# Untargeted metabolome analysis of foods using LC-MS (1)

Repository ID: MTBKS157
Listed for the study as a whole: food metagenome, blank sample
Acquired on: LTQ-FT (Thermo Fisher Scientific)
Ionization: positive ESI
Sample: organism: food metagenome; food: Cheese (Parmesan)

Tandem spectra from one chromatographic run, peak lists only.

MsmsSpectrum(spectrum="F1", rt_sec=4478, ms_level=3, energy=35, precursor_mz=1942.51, mzs=[1938.2715, 1934.4475, 1933.2917, 1929.0200, 1919.1096, 1917.3005, 1916.3464, 1915.7317, 1910.7664, 1906.5852, 1904.7859, 1901.1982, 1900.2410, 1895.2668, 1887.9368, 1886.3733, 1883.4763, 1872.8450, 1862.1809, 1825.1089, 1817.9263, 1815.8811, 1797.0000, 1793.2563, 1757.9426, 1703.0813, 1656.5874, 1237.6787], intensities=[14, 160, 24, 286, 24, 45, 23, 88, 37, 16, 1000, 14, 17, 20, 25, 11, 20, 19, 54, 18, 16, 13, 16, 13, 13, 10, 23, 10])

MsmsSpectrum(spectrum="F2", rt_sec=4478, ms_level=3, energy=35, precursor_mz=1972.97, mzs=[1969.6765, 1968.1401, 1967.3889, 1965.2708, 1962.8489, 1962.1033, 1961.4514, 1959.1365, 1957.2869, 1956.2190, 1953.2834, 1952.4302, 1948.9346, 1947.1592, 1941.9739, 1938.6250, 1931.3306, 1918.5613, 1908.8054, 1903.5500, 1894.9150, 1891.0925, 1889.9771, 1872.1746, 1840.8853, 1839.2754, 1836.0981, 1783.8625], intensities=[257, 69, 119, 92, 48, 339, 62, 127, 485, 248, 233, 516, 301, 58, 209, 113, 112, 189, 1000, 78, 74, 152, 81, 68, 55, 103, 62, 44])

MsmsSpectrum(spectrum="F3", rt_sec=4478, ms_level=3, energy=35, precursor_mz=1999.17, mzs=[1996.3745, 1992.8110, 1989.9026, 1988.4849, 1987.1594, 1985.2646, 1980.6760, 1978.3064, 1976.7754, 1972.4719, 1971.0906, 1965.8469, 1962.7976, 1956.8259, 1952.2427, 1949.1050, 1946.5588, 1942.0632, 1939.8640, 1937.7615, 1932.4421, 1928.7820, 1922.9026, 1919.7000, 1915.6985, 1888.2766, 1885.8723, 1787.4714], intensities=[364, 151, 118, 153, 128, 227, 225, 530, 932, 120, 1000, 592, 646, 486, 394, 375, 99, 147, 93, 368, 579, 89, 580, 788, 201, 258, 167, 321])

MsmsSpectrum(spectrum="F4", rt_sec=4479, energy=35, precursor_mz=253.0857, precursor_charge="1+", mzs=[239.2066, 238.1257, 235.2468, 231.9438, 225.2562, 224.0616, 217.1094, 209.1270, 207.1344, 197.1877, 194.0240, 185.2119, 178.9574, 177.2017, 174.8207, 168.0535, 164.9422, 161.1668, 157.1978, 151.9622, 151.0157, 133.0297, 128.9680, 119.0394, 107.1393, 104.9657, 96.9523, 95.0087], intensities=[113, 169, 317, 37, 222, 60, 54, 72, 40, 73, 18, 16, 68, 25, 22, 17, 47, 13, 17, 78, 1000, 42, 29, 39, 36, 43, 30, 40])

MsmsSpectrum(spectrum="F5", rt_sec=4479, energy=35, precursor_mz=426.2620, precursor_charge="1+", mzs=[408.1876, 365.0777], intensities=[1000, 41])

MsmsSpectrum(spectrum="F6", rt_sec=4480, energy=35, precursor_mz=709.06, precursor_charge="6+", mzs=[1999.2003, 1996.9454, 1996.2893, 1985.9064, 1970.1564, 1952.3621, 1949.5632, 1946.8929, 1945.3186, 1940.3699, 1897.1907, 1890.0929, 1857.6862, 1001.5037, 976.5698, 951.8309, 940.6083, 827.9431, 802.4616, 801.7098, 798.3021, 795.7307, 786.7443, 781.6139, 776.3020, 690.0373, 646.9555, 633.2984], intensities=[118, 439, 632, 427, 121, 135, 991, 155, 1000, 196, 510, 342, 78, 90, 239, 130, 75, 65, 117, 382, 83, 222, 128, 84, 88, 86, 78, 66])

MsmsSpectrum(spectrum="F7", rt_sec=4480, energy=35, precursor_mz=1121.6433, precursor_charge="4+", mzs=[1999.6517, 1996.2751, 1992.3279, 1990.8850, 1987.0598, 1986.0197, 1984.4431, 1980.8715, 1974.4132, 1972.0604, 1968.3065, 1963.5022, 1962.8557, 1956.4021, 1952.5204, 1948.2303, 1939.9325, 1937.3610, 1935.7753, 1934.4753, 1928.7618, 1907.6135, 1875.5306, 1802.5188, 1248.2445, 1196.4962, 1102.3098, 1092.7098], intensities=[286, 267, 374, 111, 197, 159, 201, 106, 129, 680, 143, 294, 117, 1000, 378, 492, 177, 263, 135, 114, 111, 156, 129, 146, 276, 150, 149, 212])

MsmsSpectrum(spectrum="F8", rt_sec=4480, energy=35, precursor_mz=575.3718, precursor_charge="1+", mzs=[557.2236, 539.2778, 529.5577, 520.6335, 507.8569, 505.2615, 494.5417, 485.9095, 456.0451, 441.4355, 439.4610, 437.2477, 426.9542, 403.0876, 366.0677, 365.0521, 357.3486, 356.4312, 354.2325, 335.4009, 329.2753, 327.2508, 322.3116, 321.2070, 297.1137, 295.3120], intensities=[647, 597, 138, 1000, 91, 255, 88, 169, 189, 186, 166, 178, 252, 414, 170, 965, 198, 245, 254, 160, 190, 374, 168, 224, 151, 167])

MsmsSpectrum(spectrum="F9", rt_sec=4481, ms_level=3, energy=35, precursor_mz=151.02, mzs=[122.8912, 106.8744], intensities=[433, 1000])

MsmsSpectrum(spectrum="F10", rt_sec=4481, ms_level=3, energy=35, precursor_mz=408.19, mzs=[390.3360, 365.1324, 310.5640, 296.4183, 285.2515, 153.1263], intensities=[293, 1000, 79, 25, 40, 39])

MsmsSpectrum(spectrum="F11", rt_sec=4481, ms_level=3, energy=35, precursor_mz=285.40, mzs=[270.0228, 229.1151, 210.8194, 193.0051, 178.7616, 151.2279, 123.1645, 110.8108, 103.1132, 95.0323, 84.7405], intensities=[161, 655, 1000, 738, 471, 193, 638, 414, 636, 225, 161])

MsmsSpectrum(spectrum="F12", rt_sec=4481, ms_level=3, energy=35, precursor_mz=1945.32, mzs=[1941.6257, 1940.8479, 1929.0557, 1926.7227, 1924.6399, 1921.8018, 1918.8093, 1913.1150, 1908.0388, 1906.7036, 1905.5684, 1900.3967, 1897.6699, 1897.0305, 1895.7292, 1894.4050, 1889.7825, 1881.5347, 1863.7314, 1830.9436, 1824.2146, 1816.5420, 1805.9194, 1800.6833, 1794.6052, 1756.3098, 1738.5469, 954.8042], intensities=[442, 144, 66, 171, 430, 752, 51, 175, 125, 95, 53, 597, 50, 163, 192, 90, 126, 87, 341, 1000, 50, 165, 55, 71, 55, 125, 95, 62])

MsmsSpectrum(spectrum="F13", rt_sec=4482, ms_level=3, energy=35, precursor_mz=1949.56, mzs=[1947.5164, 1946.9160, 1931.9819, 1888.8481, 1831.0571, 1821.3923, 1775.0337], intensities=[1000, 19, 46, 20, 20, 12, 16])

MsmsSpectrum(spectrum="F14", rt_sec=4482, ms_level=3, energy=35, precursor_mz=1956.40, mzs=[1954.7725, 1952.7551, 1951.6333, 1949.2480, 1943.4744, 1938.3276, 1935.4966, 1933.7715, 1930.6677, 1929.5437, 1922.5203, 1908.3145, 1894.5542, 1891.4695, 1890.6082, 1887.6536, 1884.8345, 1883.9697, 1879.7747, 1869.1504, 1865.7668, 1846.0181, 1843.7454, 1835.7495, 1830.7690, 1828.8184, 1742.2729, 1682.1453], intensities=[33, 265, 79, 38, 40, 27, 1000, 41, 40, 73, 40, 34, 412, 59, 29, 217, 319, 46, 27, 30, 162, 209, 27, 174, 100, 130, 140, 38])

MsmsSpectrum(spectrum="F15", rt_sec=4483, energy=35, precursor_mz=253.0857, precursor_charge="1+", mzs=[238.3000, 235.1606, 234.1301, 225.0970, 224.1280, 217.0955, 207.2606, 200.9566, 197.2020, 195.0993, 194.2112, 193.1406, 191.1847, 180.9621, 170.9935, 151.0335, 146.8629, 137.0452, 119.1483, 102.9855], intensities=[53, 418, 22, 214, 12, 117, 23, 12, 20, 39, 37, 103, 11, 28, 11, 1000, 24, 16, 38, 14])

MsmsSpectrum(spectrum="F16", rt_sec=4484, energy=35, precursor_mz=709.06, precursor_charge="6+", mzs=[1999.9431, 1999.1774, 1981.6433, 1980.2377, 1969.1735, 1967.1212, 1962.0198, 1960.3147, 1955.9791, 1953.5629, 1943.4244, 1940.5426, 1934.8517, 1926.0481, 1904.8889, 1894.1986, 1861.1277, 1839.7777, 976.6187, 951.7125, 940.6086, 802.0620, 801.1210, 798.1096, 781.4783, 777.8616, 776.4526, 761.7858], intensities=[329, 192, 344, 162, 252, 340, 204, 148, 1000, 682, 334, 266, 211, 164, 310, 347, 150, 188, 269, 279, 136, 184, 389, 143, 404, 138, 179, 248])

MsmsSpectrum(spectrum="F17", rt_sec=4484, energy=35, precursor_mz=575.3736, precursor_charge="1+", mzs=[557.4987, 556.7571, 555.9655, 552.9260, 529.3134, 513.7554, 498.8858, 473.3597, 445.2563, 443.1272, 441.4972, 440.4477, 427.8465, 416.2336, 413.4258, 409.3823, 404.0621, 385.3174, 383.4183, 365.3597, 362.3840, 329.1625, 314.3854, 298.1596, 294.0016, 277.3245, 263.0358, 201.9169], intensities=[440, 819, 163, 249, 168, 138, 206, 115, 300, 252, 1000, 260, 118, 112, 283, 264, 240, 726, 132, 143, 374, 465, 105, 117, 173, 177, 117, 171])

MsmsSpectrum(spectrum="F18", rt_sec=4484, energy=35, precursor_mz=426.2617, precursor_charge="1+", mzs=[409.3277, 408.2285, 391.3929, 382.3675, 380.9386, 368.3996, 366.3401, 339.2736, 333.3890, 329.2001, 325.2639, 311.2852, 297.1662, 289.3233, 286.2763, 285.2698, 269.1526, 261.1530, 253.1030, 227.2471, 220.0769, 172.8834], intensities=[1000, 329, 18, 20, 29, 35, 30, 30, 25, 13, 16, 29, 14, 11, 312, 152, 23, 14, 10, 11, 15, 12])

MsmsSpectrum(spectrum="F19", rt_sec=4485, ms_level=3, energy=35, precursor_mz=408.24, mzs=[390.3631, 380.1320, 365.2499, 254.3326, 155.1189], intensities=[65, 76, 1000, 26, 16])

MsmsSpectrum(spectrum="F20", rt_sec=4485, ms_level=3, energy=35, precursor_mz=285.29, mzs=[269.6946, 229.2046, 211.0608, 190.1616, 167.0432, 163.2638, 149.0038, 136.9962, 136.1933, 122.9018, 116.9244, 114.8633, 110.6776, 108.8834, 98.8883, 96.7166, 95.0482], intensities=[157, 519, 1000, 285, 85, 164, 122, 387, 74, 379, 47, 48, 47, 382, 112, 398, 321])

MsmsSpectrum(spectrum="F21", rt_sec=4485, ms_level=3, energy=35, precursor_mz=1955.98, mzs=[1954.3411, 1950.2915, 1948.6956, 1942.6934, 1934.5120, 1933.4158, 1932.4250, 1931.0703, 1929.4001, 1927.1494, 1922.8313, 1922.1028, 1913.1692, 1905.5010, 1898.4353, 1896.3262, 1890.3445, 1889.3550, 1888.3584, 1879.5671, 1860.6160, 1855.7236, 1849.3079, 1839.2744, 1830.1084, 1809.9390, 1747.6863, 1700.5952], intensities=[269, 100, 468, 166, 199, 663, 1000, 210, 132, 245, 379, 308, 123, 318, 304, 100, 451, 79, 113, 289, 105, 89, 133, 164, 180, 230, 155, 84])

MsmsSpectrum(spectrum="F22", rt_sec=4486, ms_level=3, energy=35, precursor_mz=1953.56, mzs=[1950.6038, 1949.1943, 1947.3508, 1945.7068, 1943.3135, 1942.3792, 1938.8887, 1931.2075, 1926.1436, 1925.1311, 1923.7610, 1919.5081, 1918.4255, 1916.7703, 1916.0120, 1911.6360, 1903.6326, 1899.9590, 1897.9712, 1891.6941, 1888.1018, 1887.3987, 1853.1924, 1838.4326, 1803.3591, 1774.6245, 1749.9924, 1727.1162], intensities=[48, 44, 65, 25, 48, 527, 133, 76, 19, 24, 307, 37, 54, 24, 1000, 50, 18, 46, 20, 23, 335, 96, 28, 35, 30, 36, 34, 147])

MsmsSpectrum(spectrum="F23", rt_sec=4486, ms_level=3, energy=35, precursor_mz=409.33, mzs=[399.5504, 391.3093, 367.3635, 366.1123, 365.2039, 363.2071, 333.4198, 307.4888, 297.3294, 269.3835, 266.9830, 255.1715, 213.4375, 209.2943, 204.1463, 140.2371], intensities=[289, 126, 34, 1000, 37, 77, 37, 106, 49, 60, 85, 81, 34, 135, 75, 74])

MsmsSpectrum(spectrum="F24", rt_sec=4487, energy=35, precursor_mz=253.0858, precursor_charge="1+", mzs=[240.9400, 239.1810, 238.1429, 235.2203, 210.7641, 207.0262, 198.0199, 197.0898, 193.1209, 179.0672, 176.9808, 166.8782, 165.9290, 154.0364, 152.0904, 151.0279, 146.9265, 139.9544, 136.9603, 129.0156, 93.1225, 80.9183], intensities=[92, 41, 132, 272, 64, 56, 13, 43, 53, 41, 16, 11, 15, 14, 75, 1000, 17, 16, 41, 202, 13, 14])

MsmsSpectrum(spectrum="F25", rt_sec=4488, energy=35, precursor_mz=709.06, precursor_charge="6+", mzs=[1999.8617, 1999.0657, 1991.3655, 1990.2151, 1988.2307, 1984.1456, 1982.5306, 1979.6320, 1975.3201, 1974.3927, 1970.2058, 1964.5582, 1944.3361, 1905.7561, 1001.5765, 976.5182, 951.9792, 864.9206, 830.1674, 827.7742, 821.9763, 801.9304, 798.3859, 795.4726, 781.3979, 763.5106, 761.6602, 692.4566], intensities=[229, 578, 241, 213, 1000, 196, 447, 216, 686, 865, 496, 453, 211, 650, 272, 589, 243, 312, 194, 223, 217, 719, 490, 346, 359, 199, 412, 539])

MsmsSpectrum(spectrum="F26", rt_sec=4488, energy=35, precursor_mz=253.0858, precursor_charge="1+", mzs=[237.9069, 236.0276, 226.2116, 225.0314, 223.0566, 221.9909, 219.8625, 218.2661, 208.2300, 197.0033, 196.0473, 194.1431, 189.0029, 184.0818, 182.0639, 173.1297, 169.1230, 165.1791, 152.0000, 150.9998, 137.0916, 129.1414, 122.9491, 108.9710, 107.0489, 78.8915], intensities=[245, 1000, 869, 233, 58, 82, 64, 91, 55, 157, 42, 265, 36, 240, 188, 73, 39, 74, 346, 971, 87, 291, 87, 77, 60, 31])

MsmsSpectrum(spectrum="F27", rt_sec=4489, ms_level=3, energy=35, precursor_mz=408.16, mzs=[397.9167, 390.5909, 365.1232, 332.2756, 324.1791, 310.5493, 285.3203, 279.5856, 187.0458], intensities=[75, 105, 1000, 18, 21, 18, 71, 18, 72])

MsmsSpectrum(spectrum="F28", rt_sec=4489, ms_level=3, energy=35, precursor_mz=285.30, mzs=[283.4073, 229.1821, 210.9117, 184.9519, 149.2331, 137.3440, 123.1343, 112.9456, 94.7919, 81.0266], intensities=[198, 1000, 573, 196, 731, 214, 476, 324, 601, 859])

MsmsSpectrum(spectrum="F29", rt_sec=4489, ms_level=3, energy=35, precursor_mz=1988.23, mzs=[1985.2200, 1983.2158, 1980.0618, 1977.8191, 1973.1077, 1969.9465, 1966.9961, 1959.0891, 1951.7502, 1949.2927, 1948.1702, 1946.9612, 1943.7849, 1933.4285, 1904.6301, 1886.6448], intensities=[10, 17, 1000, 14, 20, 12, 15, 23, 25, 24, 15, 22, 14, 13, 14, 15])

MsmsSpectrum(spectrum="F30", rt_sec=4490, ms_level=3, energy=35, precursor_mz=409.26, mzs=[391.3786, 380.6020, 366.1141, 335.4504, 333.3235, 255.4698, 130.9425], intensities=[849, 94, 1000, 55, 413, 76, 87])

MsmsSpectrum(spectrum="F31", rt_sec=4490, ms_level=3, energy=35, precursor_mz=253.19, mzs=[238.1577, 199.9093, 197.3414, 179.0296, 167.1531, 164.9084, 152.1186, 151.1158, 129.1398], intensities=[1000, 171, 146, 365, 577, 521, 166, 979, 500])

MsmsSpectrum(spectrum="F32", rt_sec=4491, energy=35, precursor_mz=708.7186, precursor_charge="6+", mzs=[1990.3339, 1988.8044, 1961.2438, 1951.4681, 1945.5740, 1944.7738, 1920.3196, 1904.6786, 1001.4498, 977.0355, 976.2969, 972.2647, 951.8159, 940.1082, 802.1663, 801.3603, 798.3352, 795.8056, 795.0339, 782.4063, 781.4347, 776.4331, 772.4429, 761.7809, 746.9898, 700.6310, 692.3500, 690.3438], intensities=[161, 298, 1000, 297, 138, 131, 281, 106, 389, 281, 243, 130, 171, 150, 432, 352, 106, 175, 123, 160, 576, 286, 116, 183, 117, 135, 375, 126])

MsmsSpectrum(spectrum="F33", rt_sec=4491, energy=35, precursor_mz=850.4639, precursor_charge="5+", mzs=[1993.8544, 1992.1892, 1991.4569, 1987.9183, 1985.4586, 1983.0372, 1982.2423, 1977.9923, 1975.7279, 1972.3494, 1966.7289, 1960.5873, 1959.5237, 1947.8718, 1932.5232, 1925.3392, 1912.3708, 1901.3192, 1880.0377, 1819.2408, 1002.0178, 1001.2487, 976.4778, 969.9387, 941.0369, 915.5609, 827.4962, 809.4112], intensities=[215, 91, 94, 1000, 143, 538, 115, 158, 142, 196, 196, 244, 93, 317, 138, 87, 300, 90, 199, 92, 313, 412, 727, 177, 165, 89, 101, 92])

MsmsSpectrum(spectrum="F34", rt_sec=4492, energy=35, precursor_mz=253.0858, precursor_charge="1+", mzs=[240.1353, 238.9459, 238.0878, 236.1133, 235.1160, 226.1174, 225.1425, 221.0797, 218.7874, 217.0538, 208.1497, 197.1075, 194.2267, 185.0683, 174.9975, 167.1043, 166.0108, 158.9138, 155.0110, 153.0522, 152.0388, 151.0011, 128.9943, 107.9254, 107.0785], intensities=[48, 86, 188, 310, 364, 206, 66, 35, 83, 83, 100, 109, 119, 72, 36, 131, 73, 39, 68, 38, 210, 1000, 89, 33, 35])

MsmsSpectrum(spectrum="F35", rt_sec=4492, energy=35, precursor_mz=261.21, mzs=[247.1129, 243.0710, 241.2881, 235.2912, 233.2214, 224.9593, 220.0236, 219.2137, 218.2177, 216.2543, 215.1713, 206.9122, 205.9356, 201.1711, 199.2532, 183.0825, 169.0723, 136.8632, 136.0143, 128.0616, 120.9607, 120.0574], intensities=[11, 1000, 48, 37, 303, 162, 37, 40, 19, 112, 41, 18, 11, 45, 14, 70, 27, 10, 125, 10, 20, 41])

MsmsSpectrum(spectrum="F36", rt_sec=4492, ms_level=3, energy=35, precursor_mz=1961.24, mzs=[1956.1860, 1954.2605, 1953.3613, 1949.3831, 1948.2910, 1946.4680, 1945.6057, 1941.5435, 1932.7058, 1930.6238, 1927.3850, 1926.5195, 1923.9976, 1921.5588, 1919.6460, 1916.3052, 1910.6609, 1908.1951, 1904.3694, 1895.3293, 1889.4302, 1887.1138, 1878.2881, 1873.3792, 1866.1458, 1865.4976, 1847.1406, 1771.5415], intensities=[58, 452, 190, 189, 315, 69, 349, 52, 58, 98, 197, 397, 271, 140, 52, 76, 55, 189, 76, 1000, 377, 63, 60, 57, 64, 274, 161, 78])

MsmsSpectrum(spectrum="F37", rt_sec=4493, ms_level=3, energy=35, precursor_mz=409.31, mzs=[392.6246, 391.6564, 366.3118, 365.5952, 297.9745, 286.2304, 207.0982], intensities=[318, 1000, 695, 89, 184, 261, 137])

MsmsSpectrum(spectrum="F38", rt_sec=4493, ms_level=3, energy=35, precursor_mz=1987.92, mzs=[1984.5867, 1983.0303, 1978.8096, 1977.7483, 1976.9236, 1973.2051, 1970.9729, 1970.2898, 1968.5647, 1966.7297, 1965.5203, 1961.8367, 1952.2905, 1951.3687, 1946.3826, 1938.3647, 1929.6785, 1923.8584, 1906.8586, 1904.5886, 1903.8701, 1889.1614, 1879.5613, 1864.6067, 1828.1187, 1815.6111, 1772.3625, 1750.1167], intensities=[97, 78, 35, 228, 42, 1000, 101, 167, 82, 209, 34, 39, 135, 46, 147, 762, 35, 89, 55, 59, 671, 67, 97, 34, 46, 59, 82, 74])

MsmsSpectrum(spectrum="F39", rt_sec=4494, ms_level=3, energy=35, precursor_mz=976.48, mzs=[958.4167, 956.0012, 951.8289, 932.9328, 922.5538, 919.4908, 892.2597, 883.3985, 880.6957, 824.6354, 766.4367, 700.4141, 661.5329, 658.0499, 573.6367, 539.1520, 538.4855, 508.4504, 447.6876, 445.9154, 307.0907], intensities=[443, 736, 216, 766, 49, 630, 205, 1000, 536, 404, 186, 120, 535, 182, 49, 64, 131, 78, 58, 80, 60])

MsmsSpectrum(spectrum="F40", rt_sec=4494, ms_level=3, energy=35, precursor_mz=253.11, mzs=[238.5006, 225.2465, 211.1185, 182.1981, 153.0518, 150.9053, 129.1976], intensities=[29, 142, 303, 187, 100, 1000, 43])

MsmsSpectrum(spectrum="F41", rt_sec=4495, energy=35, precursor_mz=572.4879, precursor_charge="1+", mzs=[555.6331, 555.0106, 554.3518, 532.5855, 525.8358, 513.3483, 508.7213, 502.0306, 473.4280, 467.5240, 451.3257, 441.9365, 439.4495, 423.1947, 411.3961, 403.2230, 397.3629, 383.4242, 345.1353, 343.3484, 327.3299, 299.3494, 211.0517], intensities=[33, 83, 48, 11, 15, 23, 16, 23, 30, 10, 15, 19, 1000, 33, 252, 16, 22, 501, 11, 13, 626, 226, 11])

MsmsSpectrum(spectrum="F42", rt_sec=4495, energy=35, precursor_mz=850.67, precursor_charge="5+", mzs=[1999.2288, 1995.7468, 1994.8591, 1989.8678, 1985.8993, 1981.6003, 1969.3269, 1964.8417, 1963.9391, 1946.8712, 1943.7343, 1931.7772, 1918.6941, 1001.8061, 1001.1899, 997.3268, 996.5941, 993.8488, 976.9767, 976.3200, 965.5554, 951.8276, 947.6765, 919.6761, 883.1830, 882.4973, 831.9053, 826.8807], intensities=[197, 131, 1000, 237, 403, 429, 136, 137, 137, 165, 210, 233, 156, 478, 680, 123, 147, 121, 527, 621, 121, 282, 120, 272, 167, 147, 177, 177])

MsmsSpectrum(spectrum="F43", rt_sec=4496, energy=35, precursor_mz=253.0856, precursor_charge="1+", mzs=[251.1452, 239.1767, 237.0890, 236.1049, 235.2084, 232.9550, 226.0819, 225.1819, 219.1830, 217.1733, 213.1224, 211.8565, 210.0758, 209.0303, 208.1039, 180.1086, 175.1601, 167.9847, 166.1174, 154.9061, 153.0423, 152.0531, 151.0359, 126.1444, 124.1599, 111.0263], intensities=[24, 42, 68, 215, 96, 36, 314, 70, 17, 24, 97, 30, 65, 94, 26, 49, 95, 63, 89, 25, 21, 223, 1000, 21, 53, 46])

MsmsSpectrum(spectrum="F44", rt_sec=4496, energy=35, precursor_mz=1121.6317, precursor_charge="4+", mzs=[1996.4193, 1986.2478, 1984.6565, 1982.6671, 1980.2516, 1977.8729, 1976.0660, 1975.3621, 1974.3629, 1973.3622, 1957.3903, 1955.8707, 1945.3889, 1942.8441, 1936.8453, 1924.3059, 1921.4486, 1910.0253, 1875.9296, 1447.8235, 1418.0533, 1348.3129, 1266.7869, 1247.9042, 1195.8606, 1073.6031, 1063.8232, 989.9766], intensities=[837, 117, 573, 392, 327, 258, 177, 763, 447, 102, 107, 228, 127, 210, 104, 1000, 102, 160, 153, 110, 182, 172, 119, 223, 126, 114, 160, 179])

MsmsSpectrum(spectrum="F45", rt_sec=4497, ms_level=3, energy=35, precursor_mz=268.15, mzs=[252.0050, 212.0879], intensities=[61, 1000])

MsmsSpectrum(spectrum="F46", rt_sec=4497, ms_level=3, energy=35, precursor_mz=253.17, mzs=[150.8550, 129.0029], intensities=[247, 1000])

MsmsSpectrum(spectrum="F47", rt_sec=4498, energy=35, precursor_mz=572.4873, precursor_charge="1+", mzs=[554.6513, 536.3846, 529.5743, 502.4294, 473.4315, 467.5267, 441.7018, 439.9787, 439.3661, 423.1568, 411.4308, 408.4347, 355.2841, 327.2840, 314.6912, 299.7405, 299.1190, 261.2184, 230.9551], intensities=[81, 15, 27, 31, 91, 15, 19, 28, 1000, 74, 347, 13, 95, 413, 18, 31, 115, 11, 14])

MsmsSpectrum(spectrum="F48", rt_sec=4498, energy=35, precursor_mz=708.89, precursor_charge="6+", mzs=[1998.6268, 1997.7639, 1994.1036, 1992.3508, 1991.0354, 1989.4008, 1985.0050, 1979.3474, 1975.8319, 1964.9694, 1954.2228, 1953.5515, 1952.6356, 1949.4877, 1931.7787, 1816.1862, 1663.5629, 1001.9016, 976.5797, 882.7916, 801.6905, 798.1038, 795.6053, 781.1329, 753.2940, 736.1548, 692.3262, 690.3749], intensities=[140, 345, 681, 187, 109, 117, 480, 117, 324, 107, 1000, 466, 509, 775, 149, 136, 105, 138, 101, 130, 161, 182, 158, 101, 136, 132, 111, 108])

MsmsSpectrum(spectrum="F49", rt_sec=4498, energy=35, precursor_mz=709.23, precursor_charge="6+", mzs=[1999.7977, 1999.0211, 1997.3733, 1990.6775, 1986.3928, 1985.4454, 1984.3749, 1888.3829, 976.6911, 972.5250, 952.7215, 951.8176, 940.3574, 802.1178, 801.3865, 798.3730, 795.6086, 789.9088, 782.0413, 781.3869, 776.1974, 764.5300, 761.7834, 692.7737, 692.0817, 690.4249, 686.4572, 665.7031], intensities=[273, 257, 438, 236, 294, 302, 282, 230, 1000, 244, 285, 403, 280, 652, 579, 886, 481, 211, 284, 959, 520, 338, 407, 376, 550, 302, 315, 197])

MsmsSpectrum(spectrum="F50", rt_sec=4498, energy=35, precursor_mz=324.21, mzs=[306.3217, 268.1850, 212.0656], intensities=[12, 1000, 14])

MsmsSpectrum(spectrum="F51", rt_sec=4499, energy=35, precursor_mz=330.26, mzs=[312.2900], intensities=[1000])
